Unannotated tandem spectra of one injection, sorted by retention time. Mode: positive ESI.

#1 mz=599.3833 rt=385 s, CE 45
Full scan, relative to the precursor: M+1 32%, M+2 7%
{102.089:100.0; 103.092:7.8; 115.037:6.8; 123.114:35.2; 159.063:14.5; 166.155:7.3; 170.078:7.5; 184.167:25.3; 197.103:6.5; 202.102:5.5; 216.119:58.0; 285.175:6.1; 302.200:6.9; 385.275:5.7}

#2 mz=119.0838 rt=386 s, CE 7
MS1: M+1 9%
{103.053:2.5; 104.060:4.8; 117.068:8.6; 119.084:100.0}

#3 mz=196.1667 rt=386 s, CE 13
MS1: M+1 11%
{105.032:1.0; 105.067:1.1; 123.080:0.8; 137.058:0.6; 137.096:0.8; 138.125:0.6; 149.057:1.4; 149.129:0.7; 161.128:1.8; 167.069:1.3; 179.143:1.3; 179.158:1.2; 182.106:0.7; 196.167:100.0}

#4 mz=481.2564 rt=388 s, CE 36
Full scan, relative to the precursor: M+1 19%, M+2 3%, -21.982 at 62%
{133.093:0.5; 134.077:1.6; 140.059:1.3; 158.076:1.3; 256.888:0.5; 287.144:0.7; 393.199:0.5; 438.230:0.7; 479.274:1.9; 481.256:100.0}

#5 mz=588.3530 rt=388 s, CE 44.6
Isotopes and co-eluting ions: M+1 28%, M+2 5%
{103.088:24.9; 111.043:100.0; 123.098:27.6; 125.057:16.3; 129.053:34.9; 133.082:77.6; 137.054:9.5; 155.055:19.7; 391.157:17.7; 481.189:9.7}

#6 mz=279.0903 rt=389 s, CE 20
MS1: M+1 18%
{201.043:74.7; 202.046:5.4; 214.037:3.3; 279.089:100.0}

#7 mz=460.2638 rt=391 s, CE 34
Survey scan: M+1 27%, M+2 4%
{107.084:22.1; 111.041:9.2; 119.084:100.0; 120.087:12.2; 129.053:4.1; 133.084:6.3; 135.078:30.3}

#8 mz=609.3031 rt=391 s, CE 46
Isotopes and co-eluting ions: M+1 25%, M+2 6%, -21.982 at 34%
{113.057:0.6; 565.272:1.2; 609.302:100.0}

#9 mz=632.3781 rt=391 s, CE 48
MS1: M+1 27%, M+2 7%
{111.043:100.0; 115.053:62.4; 119.036:20.3; 133.096:43.7; 185.995:15.0; 199.088:37.3; 216.059:24.0; 216.135:30.1; 263.054:12.9; 309.141:19.5; 320.157:43.9; 328.207:13.5; 424.236:12.5; 578.923:17.7}

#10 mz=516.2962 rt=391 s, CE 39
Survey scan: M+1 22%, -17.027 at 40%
{106.948:33.1; 111.041:77.2; 113.057:42.6; 119.082:52.1; 123.075:34.1; 125.065:100.0; 129.052:89.6; 133.086:62.8; 137.058:43.5; 144.953:49.6; 155.064:53.9; 307.148:36.5; 460.943:45.2; 462.940:80.3}

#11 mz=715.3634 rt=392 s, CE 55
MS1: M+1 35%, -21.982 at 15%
{121.063:7.8; 122.068:3.2; 169.076:5.0; 173.002:2.0; 222.067:3.1; 277.085:2.6; 299.306:3.2; 309.104:2.0; 343.169:2.7; 359.157:2.8; 559.720:3.0; 599.311:2.6; 713.353:3.3; 715.363:100.0}

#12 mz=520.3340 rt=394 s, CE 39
{114.061:7.2; 115.054:16.2; 119.082:6.2; 131.067:9.9; 133.064:7.3; 133.084:100.0; 134.086:5.4; 135.084:4.6; 138.055:4.0; 175.092:7.3; 177.112:15.8; 247.096:7.7; 369.172:4.2}

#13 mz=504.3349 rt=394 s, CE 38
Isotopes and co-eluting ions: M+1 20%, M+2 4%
{102.087:18.0; 103.091:14.5; 104.077:29.5; 116.079:17.9; 117.053:52.8; 119.082:21.5; 133.016:12.3; 133.084:100.0; 146.927:14.1; 177.117:25.6; 222.182:22.0; 261.084:21.0; 320.118:12.9; 385.968:12.2}

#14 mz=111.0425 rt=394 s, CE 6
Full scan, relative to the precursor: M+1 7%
{111.015:3.6; 111.043:100.0; 111.079:11.8; 111.166:1.0}

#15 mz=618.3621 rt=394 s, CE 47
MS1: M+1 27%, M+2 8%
{102.089:21.8; 109.064:31.9; 111.043:100.0; 125.058:37.3; 133.084:25.0; 137.054:13.6; 141.067:12.0; 145.013:31.8; 177.112:16.2; 234.071:15.1; 380.268:14.4; 405.148:15.7; 406.134:14.8; 443.040:10.2}

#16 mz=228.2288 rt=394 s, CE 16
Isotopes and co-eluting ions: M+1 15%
{102.088:4.5; 107.084:3.4; 111.114:11.2; 112.118:7.8; 123.076:3.1; 126.968:4.7; 130.076:2.0; 137.130:1.7; 145.103:2.5; 151.036:2.4; 169.071:2.0; 199.142:3.3; 212.065:3.3; 228.229:100.0}

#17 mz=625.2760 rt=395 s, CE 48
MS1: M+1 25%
{131.083:33.1; 144.006:47.6; 145.016:50.5; 147.098:34.3; 178.031:71.7; 190.125:40.1; 206.119:43.6; 285.133:33.5; 386.106:84.0; 493.190:33.1; 565.279:100.0; 565.314:56.9; 567.272:31.4; 625.274:84.8}

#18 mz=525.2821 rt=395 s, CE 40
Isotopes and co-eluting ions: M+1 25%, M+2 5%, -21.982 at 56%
{133.084:0.8; 525.282:100.0}

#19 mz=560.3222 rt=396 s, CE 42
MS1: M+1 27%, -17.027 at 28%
{111.041:68.8; 113.057:39.6; 129.056:31.3; 133.084:100.0; 145.082:4.4; 151.091:16.5; 155.056:16.5; 173.075:36.5; 177.110:16.0; 189.037:10.7; 217.105:4.7; 299.114:5.6; 418.666:5.5}

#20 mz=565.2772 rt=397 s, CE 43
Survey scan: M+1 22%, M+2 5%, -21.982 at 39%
{114.058:2.8; 115.057:2.4; 169.091:0.5; 303.133:1.3; 406.240:0.8; 521.251:1.9; 565.275:100.0}

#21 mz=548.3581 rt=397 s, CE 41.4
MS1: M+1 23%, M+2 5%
{109.098:27.6; 112.085:68.4; 115.074:20.5; 124.966:32.4; 133.064:26.7; 133.082:100.0; 259.056:21.2; 372.191:42.1; 470.247:41.6; 489.271:20.3}

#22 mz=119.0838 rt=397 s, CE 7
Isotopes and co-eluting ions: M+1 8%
{103.052:5.8; 104.060:3.7; 105.067:2.4; 106.062:0.5; 115.050:3.1; 117.065:1.5; 119.083:100.0}

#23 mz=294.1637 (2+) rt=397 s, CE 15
{100.052:78.0; 109.064:74.7; 111.042:84.3; 113.057:43.2; 122.066:60.8; 125.057:59.2; 133.064:73.6; 133.083:100.0; 144.074:76.7; 151.093:49.6; 155.067:47.8; 166.082:43.6; 175.093:61.7; 250.185:52.3}

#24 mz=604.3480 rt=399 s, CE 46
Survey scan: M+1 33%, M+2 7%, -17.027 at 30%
{101.055:5.8; 109.064:5.4; 111.043:66.3; 113.062:5.4; 117.088:8.8; 125.058:40.0; 129.054:22.1; 131.067:5.6; 133.084:100.0; 137.056:19.9; 155.068:26.4; 173.079:5.2; 199.093:5.1; 331.168:4.1}

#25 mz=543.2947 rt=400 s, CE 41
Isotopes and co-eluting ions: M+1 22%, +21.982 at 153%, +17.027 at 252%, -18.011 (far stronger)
{109.099:14.8; 111.044:59.9; 127.042:23.2; 133.084:100.0; 137.054:19.8; 140.104:18.4; 145.015:27.4; 155.064:19.7; 184.071:20.3; 233.036:13.5; 321.121:25.7; 366.207:19.5; 409.179:15.3; 541.254:79.7}

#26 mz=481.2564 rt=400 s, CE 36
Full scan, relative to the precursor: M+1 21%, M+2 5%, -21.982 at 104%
{111.041:9.6; 116.068:10.2; 127.029:3.6; 129.061:4.0; 136.928:2.5; 160.024:3.3; 217.033:3.0; 243.205:2.8; 273.136:3.2; 460.950:6.9; 461.907:3.3; 461.939:4.2; 479.277:11.0; 481.255:100.0}

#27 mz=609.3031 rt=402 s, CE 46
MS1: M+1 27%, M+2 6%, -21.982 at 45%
{609.303:100.0; 609.426:3.3; 609.497:0.6}

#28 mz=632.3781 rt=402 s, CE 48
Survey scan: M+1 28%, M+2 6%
{109.063:83.8; 111.040:22.4; 125.057:32.8; 129.057:34.8; 133.084:23.0; 137.058:100.0; 151.096:37.2; 155.065:78.6; 203.014:28.5; 221.149:6.1; 237.058:14.1; 239.145:25.6}

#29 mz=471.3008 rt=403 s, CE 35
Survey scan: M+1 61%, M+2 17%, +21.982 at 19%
{102.066:5.8; 102.090:100.0; 103.095:6.1; 123.114:44.7; 124.117:11.6; 133.048:4.4; 133.082:10.1; 135.079:5.6; 145.045:6.2; 159.062:5.7; 184.165:12.5; 195.133:4.6; 202.105:13.4; 371.210:7.9}

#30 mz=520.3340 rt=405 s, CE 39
{105.068:9.0; 117.088:11.1; 133.084:100.0; 477.287:4.8; 485.242:10.1}

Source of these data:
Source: Homo sapiens
Instrument: Agilent 6550 QTOF
Method: RPLC positive mode
Material: follicular fluid
This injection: fertility status: Control; sample source: Follicular fluid
Data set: Dysregulated Follicular Fluid Metabolism in Women with Unexplained Infertility
Repository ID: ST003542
